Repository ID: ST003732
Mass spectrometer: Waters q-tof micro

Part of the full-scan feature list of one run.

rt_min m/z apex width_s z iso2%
1.61 266.172 7.2e3 3 - -
1.61 173.133 7.2e3 3 1 -
1.61 211.170 4.3e3 3 1 -
1.61 266.151 3.0e3 5 - -
1.61 95.086 2.4e3 3 1 -
1.61 119.086 1.7e3 3 - -
1.61 81.070 1.6e3 2 - -
1.62 193.159 9.5e3 3 1 -
1.62 209.154 4.1e3 3 1 -
1.62 191.144 2.8e3 3 - -
1.62 109.101 2.7e3 3 - -
1.62 244.191 2.4e3 3 - -
1.62 133.101 2.2e3 3 - -
1.62 198.185 1.9e3 3 - -
1.62 107.086 1.9e3 2 - -
1.62 181.160 1.6e3 4 1 -
1.62 226.180 4.7e3 3 - -
1.62 163.149 4.0e3 3 1 -
1.62 222.182 3.6e3 4 - -
1.62 422.267 2.5e3 4 1 -
1.62 149.133 2.0e3 3 1 -
1.62 209.179 1.8e3 3 - -
1.62 430.361 1.7e3 2 - -
1.62 444.380 1.7e3 3 - -
1.62 282.280 7.8e3 3 1 -
1.62 496.422 1.8e3 2 - -
1.62 151.149 1.6e3 3 - -
1.63 432.386 2.3e3 3 - -
1.63 222.179 1.8e3 2 - -
1.63 482.324 1.7e3 4 1 -
1.64 406.288 1.4e3 3 - -
1.65 435.369 1.4e3 4 1 -
1.66 430.373 2.0e3 1 - -
1.66 209.152 1.5e3 1 - -
1.69 538.387 2.7e3 3 - -
1.71 509.378 2.2e3 3 - -
1.72 250.178 1.1e4 4 1 -
1.72 163.148 6.2e3 3 - -
1.72 211.170 3.6e3 3 1 -
1.72 173.132 3.0e3 3 1 -
1.72 220.167 2.2e3 3 - -
1.72 430.362 2.0e3 3 - -
1.72 95.086 1.7e3 3 - -
1.72 133.100 1.5e3 3 - -
1.72 175.148 1.0e4 3 1 -
1.72 221.175 9.7e3 3 - -
1.72 431.383 8.8e3 3 - -
1.72 193.159 7.9e3 3 1 -
1.72 237.149 7.1e3 5 - -
1.72 266.172 6.5e3 3 - -
1.72 508.375 6.2e3 4 - -
1.72 362.303 3.6e3 3 - -
1.72 222.181 2.9e3 3 - -
1.72 198.185 2.7e3 3 1 -
1.72 425.285 2.6e3 4 - -
1.72 210.184 1.6e3 3 - -
1.72 686.544 1.4e3 3 1 -
1.72 408.309 8.7e3 3 1 -
1.72 181.159 6.4e3 2 1 -
1.72 244.190 3.8e3 3 - -
1.72 227.165 2.3e3 2 - -
1.72 147.117 1.5e3 3 - -
1.72 121.101 1.4e3 3 - -
1.73 109.101 2.0e3 3 - -
1.73 793.624 1.9e3 3 1 -
1.76 642.517 1.4e3 2 - -
1.78 402.394 8.2e3 2 1 -
1.79 510.390 2.7e3 3 - -
1.80 104.107 1.7e3 3 - -
1.81 270.278 1.5e3 2 - -
1.81 554.464 1.5e3 3 - -
1.82 358.368 1.2e4 3 1 -
1.84 384.383 3.8e3 3 - -
1.86 510.433 1.4e3 3 - -
1.89 591.449 3.0e3 3 - -
1.90 338.342 2.6e3 24 1 -
1.91 301.211 2.9e3 2 1 -
1.93 456.404 3.7e3 3 - -
1.94 340.395 2.3e3 3 - -
2.05 971.564 2.2e3 3 1 -
2.07 464.386 1.9e3 3 1 -
2.08 284.297 2.2e3 3 - -
2.08 284.294 1.7e3 2 - -
2.11 275.275 1.4e3 1 - -
2.11 293.285 2.8e3 3 1 -
2.11 332.293 2.5e3 4 - -
2.19 336.324 1.5e3 2 1 -
2.21 803.544 1.2e4 2 1 14
2.21 167.034 1.2e4 3 1 -
2.21 319.297 1.6e3 4 - -
2.21 436.342 9.0e3 3 1 -
2.21 279.160 7.3e3 3 1 -
2.21 71.085 1.5e3 3 - -
2.22 659.264 1.8e3 1 1 27
2.22 666.365 1.6e3 2 1 -
2.23 621.312 3.7e3 3 - -
2.24 659.275 1.8e3 2 - -
2.25 401.343 7.4e3 3 1 6
2.26 536.409 3.3e3 3 - -
2.27 393.297 2.5e3 3 - -
2.28 129.055 1.4e3 2 - -
2.29 1027.592 2.4e3 2 - -
2.30 1028.602 1.6e3 3 - -
2.31 1027.616 1.5e3 2 - -
2.33 822.567 2.5e3 2 - -
2.33 622.445 3.1e3 4 1 -
2.34 746.532 2.5e3 12 - -
2.34 648.461 1.9e3 5 - -
2.35 338.343 3.4e3 17 - -
2.36 186.223 1.6e3 4 - -
2.38 298.310 2.4e3 3 1 -
2.40 722.533 5.0e3 3 1 -
2.41 494.357 2.5e3 3 - -
2.45 939.595 1.9e3 3 1 29
2.45 748.548 1.0e4 4 1 18
2.46 934.641 4.0e3 2 1 -
2.48 798.561 4.4e3 4 1 19
2.49 459.301 2.5e3 3 - -
2.49 504.357 2.1e3 2 1 -
2.50 770.531 2.3e3 3 - -
2.50 824.575 1.9e3 3 1 -
2.50 746.526 1.6e3 4 - -
2.51 484.435 8.2e3 3 1 8
2.51 329.242 2.0e3 2 - -
2.51 772.535 1.8e3 3 - -
2.52 734.534 3.2e3 3 1 -
2.52 796.542 1.5e3 3 - -
2.52 772.548 1.9e3 2 - -
2.58 775.566 2.5e3 4 1 -
2.59 774.562 4.7e3 5 - -
2.62 822.483 4.7e3 3 1 19
2.64 772.550 1.8e3 5 - -
2.66 748.550 5.6e3 3 1 -
2.68 736.551 4.5e3 2 1 11
2.68 634.483 1.5e3 3 1 -
2.70 254.249 2.3e3 3 - -
2.70 697.658 1.5e3 3 1 -
2.70 149.134 1.4e3 3 - -
2.70 303.306 9.9e3 3 1 -
2.70 312.327 5.4e3 2 - -
2.70 226.218 2.6e3 3 - -
2.70 268.263 2.3e3 3 1 -
2.70 212.201 2.2e3 3 - -
2.70 184.170 1.5e3 3 - -
2.70 240.232 2.3e3 3 1 -
2.70 198.186 1.9e3 3 1 -
2.70 649.660 1.4e3 1 1 -
2.71 383.399 1.9e3 3 - -
2.71 170.155 1.5e3 2 1 -
2.71 774.565 3.7e3 4 1 -
2.72 746.538 1.4e3 2 - -
2.74 800.577 1.8e3 3 1 -
2.74 762.567 4.7e3 3 1 20
2.75 776.583 1.7e3 3 - -
2.76 750.556 2.8e3 1 - -
2.77 540.429 1.6e3 3 1 -
2.79 670.465 1.5e3 2 - -
2.79 625.410 1.8e3 2 1 -
2.79 777.585 1.5e3 3 - -
2.81 748.551 8.0e3 9 1 -
2.83 798.567 1.8e3 5 1 -
2.83 798.556 1.6e3 1 1 -
2.83 802.596 1.4e3 2 - -
2.83 750.565 5.0e3 3 1 -
2.83 762.562 1.4e3 2 1 -
2.85 774.595 1.6e3 2 - -
2.86 776.586 1.9e3 1 - -
2.86 802.586 1.5e3 2 - -
2.86 646.484 1.4e3 3 - -
2.86 647.515 2.3e3 3 - -
2.87 775.578 1.6e3 2 - -
2.88 722.533 2.9e3 3 1 15
2.88 802.590 1.9e3 1 1 -
2.90 826.593 1.6e3 3 - -
2.91 673.522 2.5e3 2 - -
2.92 684.496 1.8e3 3 1 17
2.93 673.531 3.1e3 4 1 -
2.93 775.572 2.2e3 4 - -
2.94 736.585 2.0e3 3 - -
2.94 622.480 1.6e3 3 1 -
2.94 749.542 1.4e3 2 - -
2.96 746.530 2.8e3 3 1 -
2.98 772.549 5.8e3 4 1 -
2.98 852.556 4.1e3 3 1 22
2.98 788.519 2.0e3 3 1 25
2.98 775.564 1.6e3 4 - -
2.99 752.565 5.5e3 2 - -
2.99 517.341 1.4e3 2 1 -
2.99 566.453 2.4e3 3 1 -
3.02 726.508 3.5e3 7 - -
3.03 703.511 3.6e3 7 - -
3.04 814.539 2.5e3 3 1 26
3.04 798.564 7.0e3 3 1 30
3.04 736.543 1.4e3 4 - -
3.04 727.513 1.8e3 6 - -
3.04 802.543 1.7e3 2 - -
3.04 762.565 1.5e3 3 1 -
3.06 774.566 8.0e3 4 1 -
3.08 800.582 2.6e3 6 - -
3.08 440.410 3.5e3 3 1 7
3.09 751.568 3.3e3 3 - -
3.09 772.548 1.8e3 3 - -
3.09 800.576 2.2e3 1 - -
3.11 736.532 3.2e3 2 - -
3.11 722.531 3.0e3 3 - -
3.11 736.585 2.0e3 2 1 -
3.14 339.292 1.4e3 2 - -
3.15 748.540 2.1e3 3 - -
3.16 734.536 2.2e3 3 - -
3.16 752.525 8.9e3 5 1 17
3.16 883.536 1.7e3 4 - -
3.16 748.552 2.5e3 2 - -
3.17 828.555 7.9e3 4 1 -
3.18 830.563 1.4e3 4 1 -
3.18 662.532 1.6e3 3 - -
3.18 854.571 3.7e3 3 1 -
3.19 748.545 2.2e3 2 - -
3.20 746.533 1.7e3 3 - -
3.21 724.545 3.2e3 2 1 -
3.21 900.555 2.3e3 3 1 23
3.21 800.520 1.7e3 3 - -
3.21 802.541 3.1e3 3 - -
3.21 776.583 2.2e3 1 - -
3.22 664.491 3.5e3 3 1 -
3.22 708.555 1.6e3 3 1 -
3.22 730.549 1.4e3 3 - -
3.23 430.379 5.4e3 3 1 -
3.23 800.566 1.6e3 3 - -
3.23 469.366 5.1e3 3 1 6
3.24 429.374 9.5e3 3 - -
3.25 730.535 3.6e3 2 - -
3.25 750.503 1.6e3 2 - -
3.26 800.519 1.6e3 3 - -
3.26 690.509 3.8e3 4 1 -
3.26 687.543 2.7e3 4 - -
3.27 658.479 3.3e3 3 1 14
3.27 818.590 3.3e3 4 - -
3.27 719.570 2.6e3 4 1 -
3.27 746.525 2.0e3 2 1 -
3.27 730.529 2.9e3 10 - -
3.27 732.557 2.1e3 3 - -
3.28 819.595 1.9e3 3 - -
3.28 802.595 1.8e3 3 - -
3.28 801.658 1.7e3 3 - -
3.28 700.492 6.8e3 5 1 -
3.29 800.580 3.2e3 3 1 -
3.31 712.528 6.3e3 3 1 -
3.31 662.512 9.3e3 3 1 9
3.31 806.557 4.1e3 2 - -
3.31 738.533 2.0e3 2 1 47
3.32 738.550 2.3e3 2 - -
3.32 750.498 1.8e3 5 - -
3.32 776.575 2.5e3 2 - -
3.33 826.596 1.7e3 2 - -
3.33 764.614 1.5e3 1 - -
3.34 764.624 1.4e3 2 - -
3.34 804.615 3.7e3 1 - -
3.34 706.535 1.4e3 2 1 -
3.34 726.507 3.0e3 4 1 -
3.35 836.522 1.8e3 3 - -
3.35 366.373 3.9e3 3 1 -
3.35 748.549 3.2e3 3 1 -
3.36 496.340 2.6e3 2 1 -
3.36 104.107 2.0e3 2 - -
3.36 772.546 7.1e3 3 1 -
3.36 788.521 3.0e3 3 - -
3.36 753.571 1.5e3 4 - -
3.37 690.505 2.7e3 6 - -
3.37 792.483 1.4e3 1 - -
3.38 340.358 5.0e3 3 - -
3.38 668.467 1.4e3 2 - -
3.39 776.517 5.5e3 4 1 -
3.39 892.527 6.5e3 2 1 -
3.39 816.494 3.7e3 3 - -
3.39 717.552 6.7e3 2 1 -
3.39 801.647 3.4e3 3 - -
3.39 724.489 2.4e3 4 1 -
3.39 746.536 1.6e3 2 1 -
3.40 703.510 7.7e3 4 1 -
3.40 800.522 6.6e3 3 1 -
3.40 717.540 6.4e3 4 1 -
3.40 803.610 1.9e3 3 - -
3.40 757.541 1.5e3 4 - -
3.40 722.525 1.5e3 2 - -
3.40 802.581 4.1e3 2 1 -
3.40 792.495 3.3e3 4 1 28
3.40 623.504 2.4e3 3 1 -
3.40 204.087 1.7e3 2 - -
3.40 774.556 2.5e3 4 - -
3.40 650.526 1.5e3 1 - -
3.41 339.289 3.8e3 3 1 -
3.41 777.516 2.2e3 3 - -
3.41 337.274 1.8e3 4 - -
3.41 798.561 3.0e3 4 1 -
3.41 479.369 1.4e3 3 - -
3.41 818.503 2.1e3 4 - -
3.42 902.569 5.7e3 2 1 23
3.42 782.567 4.9e3 2 - -
3.42 918.540 2.6e3 3 1 20
3.42 766.548 1.9e3 2 - -
3.42 814.543 1.4e3 2 1 -
3.42 663.519 2.5e3 2 1 -
3.42 750.509 8.2e3 3 1 17
3.42 688.519 2.1e3 2 - -
3.42 758.559 1.6e3 2 - -
3.42 505.387 1.4e3 5 1 -
3.43 688.527 3.6e3 3 - -
3.43 736.579 3.0e3 2 - -
3.43 895.527 2.0e3 5 1 -
3.43 568.456 1.9e3 3 - -
3.43 274.091 1.6e3 5 - -
3.43 842.510 1.2e4 5 1 32
3.43 824.574 2.4e3 3 - -
3.43 700.520 2.3e3 3 1 -
3.43 731.530 1.7e3 2 - -
3.44 766.477 2.9e3 3 1 24
3.44 909.548 2.1e3 5 - -
3.44 862.600 2.0e3 3 - -
3.44 800.570 1.8e3 3 - -
3.44 1153.724 6.6e3 3 1 -
3.44 894.527 3.9e3 6 - -
3.44 926.576 1.5e3 3 1 -
3.44 505.382 1.4e3 2 1 -
3.44 649.520 4.2e3 4 1 -
3.44 722.568 3.0e3 3 - -
3.44 762.598 2.3e3 2 - -
3.44 803.542 1.8e3 2 - -
3.45 708.555 3.8e3 2 - -
3.45 338.342 3.6e3 43 - -
3.45 863.617 2.1e3 2 - -
3.45 689.528 1.5e3 3 - -
3.45 852.547 1.4e3 1 - -
3.45 802.545 3.3e3 2 - -
3.46 744.550 1.4e3 3 - -
3.46 766.540 3.9e3 4 - -
3.46 763.556 1.4e3 2 - -
3.49 762.550 2.3e3 4 - -
3.49 855.596 1.5e3 1 - -
3.50 788.520 1.5e3 5 - -
3.50 772.545 3.4e3 3 1 -
3.51 792.549 6.9e3 7 1 18
3.51 104.107 1.4e3 4 - -
3.51 766.499 2.9e3 1 - -
3.51 690.504 2.2e3 3 1 -
3.51 516.427 1.8e3 1 - -
3.51 808.596 1.5e3 2 - -
3.51 738.530 2.2e3 1 - -
3.53 760.538 2.2e3 2 - -
3.53 765.516 4.3e3 3 - -
3.53 803.532 1.9e3 3 - -
3.53 834.505 1.8e3 4 - -
3.53 778.586 1.4e3 3 - -
3.53 736.490 1.6e3 3 - -
3.54 768.478 5.2e3 3 1 -
3.54 764.553 2.3e3 2 - -
3.54 834.598 1.4e3 5 - -
3.54 778.534 2.4e3 5 - -
3.54 776.588 2.3e3 3 - -
3.54 736.571 1.8e3 3 1 -
3.54 920.536 2.2e3 3 1 -
3.55 716.529 5.4e3 3 1 23
3.55 920.545 2.5e3 3 1 -
3.55 818.562 1.9e3 3 - -
3.55 868.525 7.5e3 3 1 -
3.55 716.521 7.3e3 8 1 17
3.55 738.503 1.9e3 2 - -
3.55 838.540 4.4e3 3 1 28
3.55 764.584 1.7e3 3 - -
3.55 744.548 1.6e3 3 - -
3.56 827.551 1.4e3 2 - -
3.56 742.538 1.0e4 16 - -
3.56 740.512 3.0e3 1 - -
3.56 778.518 1.6e3 3 - -
3.56 744.471 1.4e3 1 1 -
3.56 794.494 4.8e3 3 1 -
3.56 740.546 1.5e3 2 - -
3.57 744.485 2.2e3 4 - -
3.57 742.478 1.2e4 4 - -
3.57 776.522 9.8e3 4 1 -
3.57 740.521 5.3e3 4 - -
3.57 793.525 1.7e3 2 - -
3.58 766.540 1.8e3 2 - -
3.58 826.529 1.6e3 1 - -
3.58 876.561 1.1e4 3 1 -
3.58 743.483 5.2e3 4 - -
3.58 881.515 3.7e3 3 1 -
3.59 739.515 1.0e4 3 - -
3.59 791.529 2.6e3 3 - -
3.59 854.570 2.4e3 1 - -
3.59 370.256 1.5e3 2 - -
3.59 810.517 1.4e3 3 - -
3.59 650.512 9.9e3 3 - -
3.59 550.491 3.9e3 3 1 -
3.59 741.522 2.2e3 2 - -
3.60 878.568 6.5e3 3 1 -
3.60 768.555 5.7e3 3 1 -
3.60 714.544 1.9e3 4 - -
3.60 894.532 1.8e3 2 1 55
3.60 906.592 2.5e3 2 - -
3.60 930.596 2.0e3 1 1 -
